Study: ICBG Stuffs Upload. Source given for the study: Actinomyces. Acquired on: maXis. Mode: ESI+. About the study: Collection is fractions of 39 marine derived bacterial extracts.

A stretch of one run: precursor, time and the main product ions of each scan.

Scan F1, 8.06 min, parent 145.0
TOP: [122.0]
HIGH: [48.1, 104.0]
MID: [83.8, 100.1, 106.0, 124.0, 145.0]

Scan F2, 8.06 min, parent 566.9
TOP: [159.0]
HIGH: [227.0]
MID: [49.2, 57.8, 70.4, 91.0, 109.1, 121.1, 130.0, 219.1, 222.9, 228.0, 235.1, 298.4, 301.2, 312.2, 321.2, 321.2, 368.9, 429.3, 436.1, 501.9]

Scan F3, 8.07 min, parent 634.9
TOP: [227.0]
HIGH: [159.0]
MID: [48.1, 91.0, 138.0, 153.4, 215.1, 272.9, 286.2, 311.1, 334.9, 342.4, 379.2, 389.3, 413.9, 419.3, 447.4, 464.2, 474.8, 610.1, 631.5, 634.5]

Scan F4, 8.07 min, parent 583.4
TOP: [583.4]
MID: [108.0, 152.8, 160.0, 175.0, 175.0, 176.0, 203.2, 213.1, 219.1, 224.9, 242.9, 249.1, 253.1, 398.9, 494.9, 502.8, 539.9, 547.9, 581.1, 583.5, 583.6]

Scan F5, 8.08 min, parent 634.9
TOP: [227.0]
MID: [48.4, 73.4, 91.0, 136.9, 154.4, 159.0, 159.1, 161.4, 194.1, 217.1, 227.9, 237.5, 249.1, 281.2, 396.2, 456.9, 567.3, 598.4, 602.4, 611.4, 615.1]

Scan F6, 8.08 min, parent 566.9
TOP: [159.0, 227.0]
HIGH: [107.1]
MID: [110.6, 130.5, 156.9, 177.1, 196.5, 198.9, 228.0, 230.9, 247.7, 310.3, 322.9, 355.2, 474.8, 516.9, 518.3, 532.4, 532.9, 547.7, 565.3]

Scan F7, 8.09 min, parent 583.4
TOP: [583.4]
HIGH: [556.3]
MID: [108.0, 140.1, 159.0, 159.0, 179.1, 227.0, 243.9, 284.9, 303.1, 308.9, 333.3, 352.2, 376.9, 415.3, 512.8, 576.2, 581.1, 581.3, 581.4, 583.3]

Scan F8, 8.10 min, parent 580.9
TOP: [75.9, 155.5, 159.0, 163.0, 191.0, 235.1, 264.9, 299.2, 308.2, 335.3, 365.3, 400.9, 405.8, 420.9, 422.3, 463.2, 480.3, 513.3, 519.4, 565.4, 577.4, 577.9]

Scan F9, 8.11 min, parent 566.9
TOP: [159.0, 227.0]
HIGH: [103.6, 161.0, 184.9, 214.4, 227.9, 235.1, 299.0, 314.2, 323.9, 335.2, 362.9, 391.2, 429.3, 430.9, 481.3, 497.3, 532.4, 532.9]
MID: [277.2, 565.3]

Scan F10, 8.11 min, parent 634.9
TOP: [227.0]
HIGH: [159.0]
MID: [92.1, 135.1, 141.0, 150.0, 151.0, 157.1, 161.1, 177.2, 179.0, 182.3, 353.5, 359.3, 361.2, 370.9, 386.8, 569.4, 610.1, 633.4, 634.5, 635.1]

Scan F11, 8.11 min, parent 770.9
TOP: [227.0]
HIGH: [53.8, 159.0, 227.0, 362.9, 751.4]
MID: [107.1, 228.0, 228.9, 284.6, 300.0, 305.2, 319.1, 329.2, 368.4, 427.3, 430.9, 560.8, 561.1, 695.5, 767.5, 767.7]

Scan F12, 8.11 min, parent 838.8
TOP: [227.0]
HIGH: [159.0, 362.9]
MID: [60.5, 74.4, 128.2, 177.1, 187.2, 226.1, 226.1, 227.0, 229.0, 248.0, 294.9, 296.0, 297.2, 343.2, 430.9, 498.9, 502.3, 611.8, 777.7]

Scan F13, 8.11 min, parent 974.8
TOP: [227.0, 430.9]
HIGH: [95.2, 117.0, 158.9, 159.0, 160.0, 186.4, 193.1, 226.7, 230.9, 237.0, 242.9, 362.9, 389.3, 435.2, 502.9, 503.3, 510.7, 625.8, 653.3, 777.7]

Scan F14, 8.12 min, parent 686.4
TOP: [686.4]
HIGH: [52.6, 151.0, 162.9, 211.1, 226.9, 230.9, 257.1, 282.1, 323.2, 357.2, 385.2, 398.2, 415.3, 513.4, 567.5, 620.4, 663.4, 683.5, 683.6, 684.9, 686.8]

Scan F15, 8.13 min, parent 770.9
TOP: [159.0, 227.0]
HIGH: [503.3, 584.9, 738.5]
MID: [91.0, 161.0, 163.1, 183.9, 221.2, 229.0, 231.0, 279.2, 294.9, 306.2, 362.9, 462.3, 589.4, 721.5, 735.0, 767.7, 770.7]

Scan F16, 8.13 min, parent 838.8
TOP: [227.0]
HIGH: [159.0, 362.9]
MID: [62.1, 116.2, 213.1, 214.2, 228.0, 253.5, 292.2, 294.9, 377.0, 377.3, 389.2, 404.4, 411.2, 429.9, 430.9, 483.7, 588.5, 738.7, 738.8]

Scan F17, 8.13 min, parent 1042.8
TOP: [227.0]
HIGH: [430.9]
MID: [159.0, 175.0, 227.9, 294.9, 295.9, 297.1, 362.9, 363.9, 430.9, 473.3, 481.1, 499.0, 557.5, 567.9, 634.9, 640.8, 664.4, 706.7, 878.8, 896.8]

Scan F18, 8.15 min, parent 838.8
TOP: [227.0]
HIGH: [159.0, 430.9]
MID: [149.1, 167.9, 207.1, 229.0, 291.2, 296.9, 362.9, 399.2, 431.3, 437.2, 437.9, 447.3, 641.5, 660.8, 669.3, 678.8, 688.9, 802.5, 816.9]

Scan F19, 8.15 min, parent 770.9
TOP: [227.0]
HIGH: [159.0, 362.9]
MID: [91.0, 121.8, 203.2, 209.8, 257.4, 263.1, 269.1, 292.2, 297.2, 390.2, 390.9, 427.3, 484.9, 505.0, 603.5, 655.5, 738.4, 759.1, 767.5]

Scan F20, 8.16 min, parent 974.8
TOP: [227.0, 362.9]
HIGH: [109.7, 195.1, 227.0, 271.0, 346.3, 381.2, 430.9, 431.0, 432.9, 525.3, 578.4]
MID: [71.7, 160.0, 177.4, 361.3, 433.0, 453.9, 597.0, 634.9, 936.2]

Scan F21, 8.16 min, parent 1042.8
TOP: [227.0]
HIGH: [294.9, 430.9]
MID: [56.6, 127.1, 140.1, 178.7, 184.9, 212.8, 329.2, 362.9, 434.4, 434.9, 489.8, 498.9, 505.4, 558.3, 559.4, 567.5, 685.4, 687.4, 853.7]

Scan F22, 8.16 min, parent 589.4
TOP: [589.4]
HIGH: [118.8, 371.2, 487.3, 503.5, 568.1, 587.5]
MID: [139.1, 159.0, 190.1, 205.2, 237.1, 252.9, 305.2, 383.8, 393.3, 399.3, 450.8, 531.6, 554.4, 587.4, 589.5]

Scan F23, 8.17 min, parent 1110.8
TOP: [227.0, 430.9]
HIGH: [133.0, 226.5, 362.9, 371.2, 445.3]
MID: [159.0, 202.1, 247.1, 387.0, 399.3, 437.3, 515.4, 645.6, 721.7, 749.2, 878.2, 918.6, 973.2, 1067.8, 1089.6]

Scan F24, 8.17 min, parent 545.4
TOP: [545.4, 545.5]
HIGH: [135.0, 141.0, 217.2, 226.9, 244.1, 247.2, 305.2, 320.2, 321.2, 346.3, 353.8, 362.8, 375.3, 459.4, 528.0, 542.3, 543.4, 543.5, 545.5, 545.7]

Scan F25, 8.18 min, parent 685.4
TOP: [685.4]
HIGH: [207.0, 304.2]
MID: [275.1, 291.1, 329.2, 366.9, 380.9, 466.0, 547.3, 612.1, 616.5, 635.2, 641.5, 653.4, 665.1, 682.6, 682.8, 683.8, 683.9, 685.5, 685.6]

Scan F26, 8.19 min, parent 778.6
TOP: [602.5, 778.5]
HIGH: [96.8, 169.1, 197.1, 208.1, 226.9, 283.1, 338.2, 371.2, 375.3, 392.9, 399.2, 414.9, 439.1, 489.3, 508.1, 603.5, 625.7, 666.9, 755.8, 765.0]

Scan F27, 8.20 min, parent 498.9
TOP: [159.0, 227.0]
HIGH: [116.0, 129.0, 135.0, 144.9, 159.0, 160.0, 162.9, 171.9, 184.9, 205.1, 225.1, 230.9, 308.1, 315.2, 319.7, 346.9, 353.2, 456.4, 457.3, 496.8]

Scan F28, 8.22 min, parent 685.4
TOP: [685.4]
MID: [57.5, 117.0, 141.0, 188.1, 193.1, 193.1, 227.0, 331.1, 352.9, 388.3, 398.0, 415.2, 427.3, 493.8, 503.2, 506.4, 649.0, 653.8, 661.4, 683.4, 683.7]

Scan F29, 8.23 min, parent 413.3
TOP: [413.3]
MID: [140.1, 155.2, 209.9, 212.2, 249.1, 291.1, 304.3, 306.2, 345.1, 371.2]
LOW: [138.4]

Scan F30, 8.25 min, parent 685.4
TOP: [685.4]
MID: [117.1, 121.9, 141.0, 145.9, 235.5, 264.9, 264.9, 270.2, 285.9, 335.9, 402.9, 470.8, 475.3, 487.8, 591.5, 632.9, 637.6, 639.5, 652.6, 682.8, 683.6]
